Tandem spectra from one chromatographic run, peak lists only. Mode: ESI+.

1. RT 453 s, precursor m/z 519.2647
peaks <- data.frame(masses = c(80.0179, 115.0683, 125.1299, 130.0804, 148.1101, 166.9826, 199.1279, 202.8638, 211.1448, 233.1611, 251.0415, 251.1391, 252.0458, 253.0548, 253.1434, 253.8406, 266.9300, 307.1045, 339.0259, 352.2274, 363.1661, 391.9998, 403.2388, 474.8716, 476.3039, 479.2830, 480.2866, 481.3428, 483.4716, 489.2743, 497.6879, 503.2044, 503.2405, 517.2893, 517.3629, 519.2596),
  heights = c(4, 4, 4, 5, 5, 5, 4, 4, 3, 3, 4, 9, 4, 4, 3, 4, 4, 4, 5, 4, 6, 3, 4, 4, 4, 5, 4, 6, 4, 6, 4, 5, 7, 4, 4, 100))

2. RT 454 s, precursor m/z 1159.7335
peaks <- data.frame(masses = c(129.0542, 224.8965, 235.0492, 287.1948, 313.1083, 322.8645, 390.1618, 413.3410, 435.3515, 482.3827, 483.4193, 495.2653, 495.3660, 495.4041, 496.2614, 496.4323, 497.2820, 497.3939, 498.2815, 498.3543, 499.2815, 499.3767, 499.4102, 519.2388, 520.2618, 551.3386, 588.9432, 638.6513, 661.4743, 684.0547, 685.4352, 686.4343, 687.4396, 693.4251, 703.4409, 851.7142),
  heights = c(3, 3, 3, 3, 3, 3, 4, 4, 3, 3, 3, 9, 5, 3, 12, 5, 28, 3, 8, 4, 5, 5, 5, 4, 4, 4, 3, 3, 8, 3, 100, 44, 10, 3, 3, 3))

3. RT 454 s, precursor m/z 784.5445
peaks <- data.frame(masses = c(68.9348, 92.9831, 93.0561, 95.9329, 122.0969, 123.0940, 124.0870, 125.0871, 139.0582, 197.2200, 214.1400, 223.9662, 252.0648, 308.1134, 362.9346, 363.1715, 364.1622, 452.3071, 455.2621, 495.2605, 496.2594, 524.7718, 528.2426, 530.4818, 551.3329, 584.3781, 607.3939, 619.2255, 663.4681, 664.4682, 685.4335, 686.4299, 693.4618, 773.2773, 781.4978, 781.5513),
  heights = c(9, 8, 11, 9, 100, 24, 34, 7, 9, 7, 9, 9, 8, 9, 8, 12, 7, 9, 9, 18, 18, 8, 8, 7, 16, 8, 12, 9, 8, 7, 15, 17, 7, 8, 7, 7))

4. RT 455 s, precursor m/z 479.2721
peaks <- data.frame(masses = c(107.9632, 117.1141, 119.0194, 133.1056, 139.1075, 148.1295, 166.9699, 186.1195, 197.1250, 204.0534, 213.1335, 240.1510, 245.0801, 251.0510, 252.0471, 253.0507, 254.0691, 257.1396, 261.3215, 269.2014, 294.7417, 307.0558, 307.1102, 307.3523, 308.1133, 314.8435, 347.1511, 363.1708, 364.1766, 393.1830, 419.2373, 429.1365, 436.2698, 438.0050, 477.4254, 479.2674),
  heights = c(5, 5, 5, 6, 6, 7, 6, 4, 6, 5, 6, 4, 6, 31, 32, 9, 6, 10, 5, 5, 4, 4, 13, 5, 6, 5, 5, 6, 8, 5, 5, 5, 5, 5, 5, 100))

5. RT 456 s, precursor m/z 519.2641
peaks <- data.frame(masses = c(110.1016, 123.0261, 147.1093, 163.1523, 196.0562, 203.1900, 209.1570, 225.0428, 237.9569, 251.1290, 252.1407, 307.1136, 308.1183, 326.1810, 341.0263, 346.1691, 364.1756, 372.2990, 417.9993, 428.8809, 437.2348, 460.1803, 464.2367, 466.7616, 469.3710, 479.2668, 480.2698, 481.2775, 497.3508, 501.3847, 503.2383, 516.8279, 516.9410, 517.3199, 517.3640, 519.2595),
  heights = c(4, 4, 4, 6, 5, 5, 5, 5, 4, 5, 4, 7, 5, 5, 4, 7, 5, 4, 5, 4, 4, 4, 6, 5, 4, 30, 15, 4, 4, 4, 8, 4, 5, 4, 7, 100))

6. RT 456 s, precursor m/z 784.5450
peaks <- data.frame(masses = c(52.9762, 62.9183, 87.8641, 98.8635, 105.8641, 106.0675, 107.0744, 121.0865, 122.0972, 123.0998, 124.0874, 125.0893, 129.9852, 307.1117, 352.2388, 363.1721, 383.1381, 384.1390, 419.2308, 439.1902, 452.3071, 452.8195, 473.3853, 487.3394, 495.2678, 496.2650, 530.3352, 551.3251, 552.3362, 607.3917, 663.1505, 663.4394, 664.4786, 746.3578, 765.5099, 767.3833),
  heights = c(4, 5, 5, 6, 4, 8, 11, 6, 100, 25, 19, 5, 5, 7, 5, 9, 4, 5, 6, 10, 5, 6, 4, 5, 19, 5, 5, 8, 7, 8, 4, 7, 5, 5, 5, 5))

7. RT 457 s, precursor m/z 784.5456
peaks <- data.frame(masses = c(57.9631, 89.9812, 101.0583, 107.0729, 112.9961, 113.0427, 120.0552, 122.0171, 122.0967, 122.1336, 123.0927, 124.0873, 125.0895, 189.1374, 243.0714, 251.0421, 302.1719, 302.2169, 384.1389, 418.0848, 438.2966, 439.2025, 440.2081, 452.3114, 495.2582, 496.2676, 497.2798, 551.3284, 607.3693, 607.3987, 608.3840, 663.4550, 663.5452, 685.4343, 686.4618, 765.4004),
  heights = c(6, 4, 6, 9, 4, 5, 4, 5, 100, 5, 28, 23, 6, 4, 5, 5, 5, 5, 4, 6, 5, 8, 7, 5, 10, 11, 5, 15, 8, 6, 5, 7, 5, 5, 5, 4))

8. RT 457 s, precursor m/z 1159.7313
peaks <- data.frame(masses = c(158.9620, 215.0701, 243.9535, 266.1633, 287.1982, 289.8452, 301.7880, 320.1951, 357.2996, 423.9818, 435.5260, 441.2195, 441.2726, 442.7245, 489.7061, 492.3390, 494.4566, 495.2641, 495.3448, 496.8848, 497.2806, 498.2863, 499.2819, 499.3348, 499.5119, 500.4003, 501.4143, 569.6058, 607.3757, 619.2009, 660.3806, 682.6188, 685.2864, 685.4299, 686.4390, 687.4394),
  heights = c(4, 3, 5, 3, 3, 3, 3, 3, 4, 3, 3, 13, 4, 4, 4, 4, 3, 14, 4, 3, 22, 7, 5, 3, 4, 3, 3, 3, 4, 3, 3, 3, 3, 100, 45, 16))

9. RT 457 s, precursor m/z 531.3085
peaks <- data.frame(masses = c(57.9222, 77.0601, 97.0062, 121.0998, 133.0826, 145.0787, 158.0650, 161.1021, 167.0753, 170.0962, 172.0695, 175.1060, 175.1692, 176.1056, 189.1539, 227.0416, 231.7592, 236.1582, 243.1862, 251.0446, 262.2179, 270.0971, 285.2419, 287.2724, 289.2350, 306.1425, 307.1064, 339.0774, 342.2955, 363.1614, 370.9983, 400.7729, 451.3257, 529.3570, 529.3937, 529.4511),
  heights = c(37, 33, 59, 23, 24, 24, 24, 35, 29, 28, 29, 23, 24, 25, 28, 21, 31, 28, 23, 36, 27, 42, 22, 24, 29, 24, 26, 24, 30, 25, 28, 31, 23, 23, 100, 24))

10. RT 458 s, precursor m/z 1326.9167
peaks <- data.frame(masses = c(148.1270, 224.2164, 298.9111, 327.3717, 383.1396, 405.7365, 439.1260, 439.1992, 440.2081, 441.2180, 446.0472, 460.3295, 490.9795, 494.7918, 495.2634, 496.2664, 497.2678, 519.2612, 550.9786, 551.3267, 552.3279, 553.3380, 564.4255, 607.3893, 607.8719, 608.2145, 608.3922, 609.4067, 648.1673, 663.2866, 663.4487, 664.4543, 665.4635, 666.4564, 685.4321, 687.4510),
  heights = c(4, 4, 4, 4, 10, 5, 4, 25, 10, 5, 4, 4, 5, 4, 100, 33, 6, 7, 4, 95, 45, 8, 5, 99, 6, 4, 33, 15, 4, 4, 100, 72, 18, 9, 13, 5))

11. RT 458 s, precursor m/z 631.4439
peaks <- data.frame(masses = c(155.0640, 158.9494, 172.9503, 211.0927, 218.9872, 257.2193, 280.0453, 280.7786, 285.0065, 289.0054, 293.8845, 315.2178, 360.0396, 390.2246, 396.0492, 482.8329, 509.4159, 511.4348, 513.2323, 516.7598, 520.2585, 521.2804, 571.0315, 573.8124, 585.4127, 587.4081, 620.1568, 623.5665, 623.9791, 627.9178, 628.0824, 628.4266, 628.5065, 629.6047, 629.9193, 631.4351),
  heights = c(9, 15, 17, 9, 10, 8, 13, 13, 17, 11, 11, 15, 15, 11, 8, 8, 10, 9, 9, 9, 13, 11, 13, 9, 8, 8, 8, 8, 9, 13, 15, 11, 8, 16, 10, 100))

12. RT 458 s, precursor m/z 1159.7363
peaks <- data.frame(masses = c(109.1014, 206.1540, 226.9456, 248.2088, 270.0968, 279.2998, 289.0697, 291.8919, 323.3008, 421.9391, 432.4534, 441.2190, 442.2107, 482.3782, 495.2605, 496.2670, 496.3394, 497.2744, 497.3674, 497.3921, 498.2804, 498.3986, 501.4033, 501.4602, 502.2985, 503.4321, 514.2518, 552.3530, 576.8103, 684.5490, 685.4323, 685.5492, 686.4321, 687.4473, 703.4713, 1156.7462),
  heights = c(5, 4, 9, 5, 5, 4, 4, 5, 4, 4, 4, 9, 5, 5, 17, 8, 4, 22, 5, 7, 18, 6, 5, 6, 4, 8, 4, 5, 4, 4, 100, 5, 59, 17, 5, 5))

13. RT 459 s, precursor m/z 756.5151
peaks <- data.frame(masses = c(90.8650, 94.0642, 95.0654, 109.1014, 177.1662, 298.1580, 327.0621, 363.1658, 414.1667, 440.2194, 441.0759, 494.1333, 495.2417, 496.2637, 497.0443, 519.2587, 520.2625, 525.3690, 535.3194, 591.3654, 608.2498, 608.3872, 639.5920, 648.2535, 648.4359, 649.4398, 662.4635, 674.4065, 685.4288, 685.5961, 686.4346, 686.5012, 687.4316, 725.3399, 753.4646, 756.5129),
  heights = c(30, 41, 23, 24, 33, 21, 28, 32, 26, 22, 20, 28, 20, 27, 24, 44, 24, 20, 25, 25, 21, 20, 24, 20, 20, 19, 21, 24, 79, 19, 100, 28, 49, 26, 20, 29))

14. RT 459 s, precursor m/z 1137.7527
peaks <- data.frame(masses = c(107.0839, 149.1316, 159.0749, 237.9875, 251.0452, 263.9339, 300.8930, 363.1644, 383.1400, 433.4142, 440.2012, 457.4857, 469.2845, 472.3518, 472.4502, 473.3764, 473.3889, 473.4034, 474.4249, 475.4044, 477.2947, 495.2693, 496.1661, 496.2646, 497.2783, 551.3292, 552.3366, 553.3149, 607.3889, 608.3922, 663.4510, 664.4518, 664.6578, 665.4265, 665.5201, 685.4420),
  heights = c(16, 14, 15, 16, 17, 14, 18, 17, 15, 17, 23, 17, 17, 15, 15, 24, 18, 19, 20, 32, 24, 83, 18, 34, 30, 100, 36, 22, 87, 38, 86, 26, 14, 31, 19, 50))

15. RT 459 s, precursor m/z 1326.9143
peaks <- data.frame(masses = c(305.8537, 321.6533, 327.0790, 333.7067, 345.8654, 357.3033, 363.1619, 367.0602, 383.1451, 405.2838, 434.2102, 439.2030, 440.2056, 449.2561, 466.9249, 492.2859, 494.2662, 495.2639, 496.2679, 497.2694, 549.5081, 551.2030, 551.3271, 552.3270, 552.4186, 552.8818, 553.3381, 607.3884, 608.3920, 608.6508, 609.4001, 663.4541, 664.4561, 665.0070, 665.4667, 666.4534),
  heights = c(3, 2, 4, 3, 3, 2, 3, 2, 5, 3, 2, 15, 4, 3, 2, 2, 2, 73, 26, 8, 2, 3, 100, 40, 3, 2, 3, 74, 46, 2, 4, 82, 48, 3, 10, 4))

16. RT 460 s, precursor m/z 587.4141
peaks <- data.frame(masses = c(130.1690, 213.0405, 226.9427, 235.9288, 260.9258, 262.8712, 281.7734, 290.2146, 295.2339, 300.2823, 324.2321, 345.3363, 363.1659, 390.2247, 401.2431, 415.5045, 457.8563, 471.3219, 490.1994, 499.3412, 519.2580, 521.4987, 528.2791, 530.3442, 530.3740, 541.3923, 542.4246, 545.3915, 547.4078, 548.3983, 566.5698, 583.8730, 584.3973, 584.5272, 585.5430, 587.4071),
  heights = c(8, 7, 10, 12, 9, 7, 12, 8, 7, 8, 9, 10, 8, 8, 10, 14, 9, 7, 9, 7, 9, 7, 10, 8, 7, 11, 10, 12, 8, 11, 8, 10, 9, 10, 8, 100))

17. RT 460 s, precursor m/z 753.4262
peaks <- data.frame(masses = c(93.0522, 94.0670, 217.1063, 307.3348, 309.1309, 378.2944, 494.6601, 495.2589, 496.2816, 497.2708, 535.2994, 551.3217, 555.8669, 568.2717, 607.4011, 634.3380, 647.4172, 648.4186, 663.4374, 665.3229, 668.9494, 670.4122, 685.4299, 686.4374, 687.4261, 687.4376, 691.3861, 691.8996, 692.3930, 692.4297, 694.2692, 711.9536, 720.3975, 735.4785, 750.5231, 751.4612),
  heights = c(22, 81, 16, 15, 14, 15, 17, 22, 16, 19, 18, 16, 15, 16, 15, 18, 24, 18, 15, 19, 17, 17, 100, 69, 22, 35, 23, 19, 21, 16, 16, 16, 17, 17, 21, 31))

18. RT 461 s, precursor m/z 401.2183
peaks <- data.frame(masses = c(87.0470, 131.0105, 146.1161, 146.1594, 147.1147, 172.8509, 191.1438, 221.0449, 223.0200, 225.1054, 226.0291, 245.0426, 253.0327, 264.0504, 264.1086, 271.1156, 277.0790, 278.0808, 279.0804, 280.0821, 283.2486, 283.9290, 302.0265, 311.0293, 317.1218, 325.1423, 326.1342, 330.6534, 345.1699, 346.1653, 348.0229, 352.6832, 353.6729, 354.1650, 395.8948),
  heights = c(43, 34, 44, 44, 100, 40, 39, 32, 38, 34, 40, 35, 33, 50, 39, 44, 50, 46, 55, 41, 35, 39, 36, 40, 67, 46, 37, 45, 33, 46, 37, 44, 52, 33, 36))

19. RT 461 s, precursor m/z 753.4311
peaks <- data.frame(masses = c(79.0399, 94.0651, 117.0904, 163.0836, 250.1787, 384.1349, 408.2542, 417.2386, 439.1845, 441.9877, 480.2475, 495.3021, 519.2604, 534.7069, 549.4334, 591.1719, 591.3589, 607.2490, 647.3890, 647.4266, 648.4302, 664.5092, 681.8544, 685.4318, 686.4340, 686.4420, 686.7328, 687.4434, 691.4085, 691.9042, 691.9129, 692.3895, 693.1473, 705.3572, 720.3740, 751.0500),
  heights = c(10, 39, 11, 14, 12, 12, 14, 14, 12, 11, 10, 12, 11, 11, 10, 11, 17, 10, 13, 25, 13, 11, 11, 100, 38, 67, 10, 34, 19, 10, 15, 13, 12, 10, 11, 14))

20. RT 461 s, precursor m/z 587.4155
peaks <- data.frame(masses = c(117.0861, 128.0545, 130.1599, 143.0159, 216.1104, 219.1787, 220.1787, 229.1939, 238.0766, 299.1624, 315.8931, 326.1737, 335.7213, 345.1845, 353.1769, 387.3168, 421.2527, 432.7267, 487.3112, 503.3876, 519.2559, 520.2675, 522.2443, 540.3832, 544.6992, 545.3868, 546.3727, 547.3873, 584.3491, 584.4646, 584.5464, 585.3676, 585.4225, 585.5188, 585.8608, 587.4107),
  heights = c(21, 13, 14, 25, 20, 15, 21, 17, 22, 14, 23, 13, 15, 18, 20, 19, 24, 21, 18, 25, 12, 13, 16, 12, 18, 16, 19, 14, 19, 16, 13, 15, 16, 15, 21, 100))

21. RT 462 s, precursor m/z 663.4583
peaks <- data.frame(masses = c(147.1173, 251.0468, 307.1083, 327.0774, 328.0800, 363.1719, 383.1406, 384.1430, 439.2028, 440.2055, 441.2074, 495.2648, 496.2674, 497.2720, 551.3260, 552.3293, 553.3294, 607.3864, 608.3900),
  heights = c(3, 8, 6, 32, 5, 2, 71, 18, 93, 23, 5, 100, 28, 6, 32, 14, 2, 11, 5))

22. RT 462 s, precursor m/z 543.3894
peaks <- data.frame(masses = c(121.1042, 133.0894, 147.1138, 190.0362, 196.1091, 201.1665, 260.1226, 263.8660, 270.0968, 280.1586, 292.0858, 320.7044, 364.1564, 372.2374, 379.3053, 392.1534, 415.2529, 419.2208, 423.3917, 437.2470, 438.3173, 454.8459, 505.7435, 524.4844, 539.3796, 539.8928, 540.3229, 540.5543, 541.4431, 543.3860),
  heights = c(13, 9, 11, 4, 10, 9, 7, 12, 15, 14, 12, 10, 9, 11, 8, 9, 8, 8, 8, 11, 3, 9, 4, 8, 18, 10, 8, 12, 7, 100))

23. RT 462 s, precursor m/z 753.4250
peaks <- data.frame(masses = c(52.0287, 61.0473, 94.0640, 95.0674, 424.2727, 439.6559, 478.1474, 521.3077, 535.9921, 552.3342, 567.2757, 578.3458, 607.3911, 608.1811, 608.3983, 611.2576, 642.7317, 648.4293, 649.3384, 669.3199, 674.9597, 683.7005, 685.4355, 686.4346, 687.4396, 691.4054, 691.9590, 692.4033, 692.8789, 702.3896, 727.5017, 728.4844, 749.5071, 750.5719, 751.0082, 751.4482),
  heights = c(11, 11, 19, 9, 11, 11, 11, 11, 10, 9, 8, 10, 11, 9, 11, 10, 11, 16, 11, 9, 9, 13, 100, 78, 15, 18, 12, 10, 11, 9, 16, 10, 9, 11, 10, 9))

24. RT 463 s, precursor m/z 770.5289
peaks <- data.frame(masses = c(77.8851, 95.9368, 98.9426, 108.0799, 109.0765, 110.0786, 110.1016, 158.9594, 183.0988, 197.0439, 198.1210, 216.9802, 383.1447, 389.2619, 425.1504, 439.2068, 495.2710, 501.4469, 546.8891, 551.3438, 552.3241, 561.3657, 608.3832, 615.2252, 664.4611, 685.4351, 686.4494, 687.4150, 700.4603, 701.4246, 702.4476, 705.4047, 726.4017, 728.9949, 736.4781, 768.3481),
  heights = c(11, 13, 12, 100, 36, 14, 11, 11, 10, 12, 13, 11, 12, 11, 11, 12, 16, 16, 10, 11, 19, 15, 14, 15, 10, 33, 12, 10, 11, 10, 10, 11, 10, 11, 12, 10))

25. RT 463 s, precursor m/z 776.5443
peaks <- data.frame(masses = c(114.0891, 116.1104, 147.0824, 157.1054, 233.0365, 271.2559, 327.0981, 375.8749, 379.2201, 383.1390, 384.1484, 404.1746, 432.1389, 433.3520, 439.2042, 440.1968, 476.1258, 495.2601, 496.2591, 497.2482, 507.3203, 551.3248, 551.3711, 552.3210, 553.3287, 603.5516, 607.3794, 608.4024, 663.4460, 664.5347, 693.9858, 695.6279, 734.4540, 739.3544, 759.4916, 774.9881),
  heights = c(100, 35, 31, 27, 23, 22, 38, 29, 31, 26, 25, 25, 24, 23, 75, 25, 23, 70, 28, 26, 25, 55, 30, 43, 28, 28, 31, 28, 44, 25, 29, 32, 25, 25, 25, 28))

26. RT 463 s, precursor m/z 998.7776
peaks <- data.frame(masses = c(284.1302, 285.1745, 291.7899, 326.2599, 331.2145, 332.3227, 333.2013, 337.1042, 338.2409, 338.2470, 339.2576, 340.2951, 438.4006, 439.1991, 440.2041, 491.1295, 495.0540, 495.2608, 496.2730, 497.2719, 519.2512, 551.1001, 551.3260, 552.3152, 552.3414, 587.8230, 607.3868, 608.3958, 609.3933, 663.2000, 663.4550, 664.4516, 665.4573, 685.4322, 686.4273, 687.4474),
  heights = c(11, 10, 12, 11, 10, 24, 12, 10, 10, 14, 29, 10, 11, 33, 10, 10, 14, 100, 55, 23, 10, 10, 89, 26, 20, 10, 63, 42, 12, 11, 59, 52, 23, 22, 18, 10))

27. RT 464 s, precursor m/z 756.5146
peaks <- data.frame(masses = c(80.0054, 93.8835, 94.0641, 117.0904, 174.1145, 177.1583, 192.1740, 216.9128, 323.9883, 327.0730, 341.7175, 360.0020, 386.1660, 412.2976, 467.2862, 495.2725, 496.2682, 498.2698, 543.5432, 552.3250, 560.4325, 607.3858, 608.4021, 633.3208, 647.4025, 684.9137, 685.4243, 686.4349, 687.4308, 688.4080, 691.4184, 692.3967, 693.3988, 734.9504, 753.4585, 754.5031),
  heights = c(26, 18, 23, 18, 17, 24, 17, 15, 17, 16, 23, 17, 16, 15, 18, 18, 22, 20, 17, 18, 22, 25, 27, 16, 16, 16, 68, 100, 79, 16, 21, 18, 23, 15, 18, 16))

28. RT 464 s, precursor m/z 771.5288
peaks <- data.frame(masses = c(97.0003, 107.8742, 108.0817, 109.0780, 110.0598, 114.0904, 194.9986, 199.1476, 230.1048, 251.1272, 298.1925, 298.9284, 309.1308, 352.8029, 364.3540, 383.1348, 386.1269, 439.2058, 447.2419, 486.1449, 495.2601, 551.3293, 556.4254, 607.3817, 607.3922, 621.7142, 635.2205, 659.4192, 663.4424, 671.3193, 685.4327, 686.9467, 688.4446, 701.3886, 727.3768, 749.9724),
  heights = c(15, 11, 100, 21, 9, 9, 8, 9, 9, 9, 8, 10, 9, 12, 10, 18, 9, 9, 10, 11, 36, 10, 9, 11, 9, 8, 11, 8, 10, 8, 59, 11, 11, 9, 11, 10))

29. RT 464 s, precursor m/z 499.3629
peaks <- data.frame(masses = c(143.0886, 166.0324, 171.0736, 238.2578, 254.1134, 269.2177, 289.2728, 291.3516, 309.1203, 316.0948, 327.3178, 361.0298, 363.2758, 425.2777, 426.1524, 428.2627, 441.2029, 442.2304, 466.1382, 475.3879, 477.2905, 479.0836, 479.8027, 493.4037, 493.8946, 496.2416, 497.2665, 497.3107, 497.3773, 497.4558, 497.8079, 499.3577),
  heights = c(18, 7, 18, 10, 16, 13, 11, 13, 10, 11, 11, 15, 16, 8, 19, 9, 11, 9, 17, 6, 15, 9, 8, 8, 5, 10, 25, 9, 11, 15, 18, 100))

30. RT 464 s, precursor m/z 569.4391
peaks <- data.frame(masses = c(98.8793, 113.0554, 115.0576, 115.8382, 129.0629, 142.0762, 157.0755, 157.0997, 163.1089, 174.1223, 194.0686, 209.0921, 219.1753, 220.1755, 222.0966, 234.0950, 235.1224, 236.1182, 238.1319, 251.1432, 278.1535, 283.2654, 292.1845, 293.1924, 305.1858, 307.2071, 308.2094, 363.2676, 376.7746, 413.3004, 417.6900, 513.2549, 515.0511, 549.3728, 567.3646, 569.4377),
  heights = c(22, 19, 19, 15, 18, 18, 19, 100, 15, 20, 15, 22, 46, 21, 17, 15, 21, 16, 17, 48, 17, 16, 18, 18, 16, 26, 28, 56, 17, 15, 15, 17, 16, 16, 24, 47))

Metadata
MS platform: maXis
Study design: A library of known pharmacologically active compounds was pooled by plate row and analysed by LC-MS/MS to build reference spectra for a spectral library. Each run holds a pool of compounds from one library stock plate, with no biological comparison.
Dose: 10 µM
Extract: methanol
Run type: standard
Title: NIH Pharmacologically Active Library
Repository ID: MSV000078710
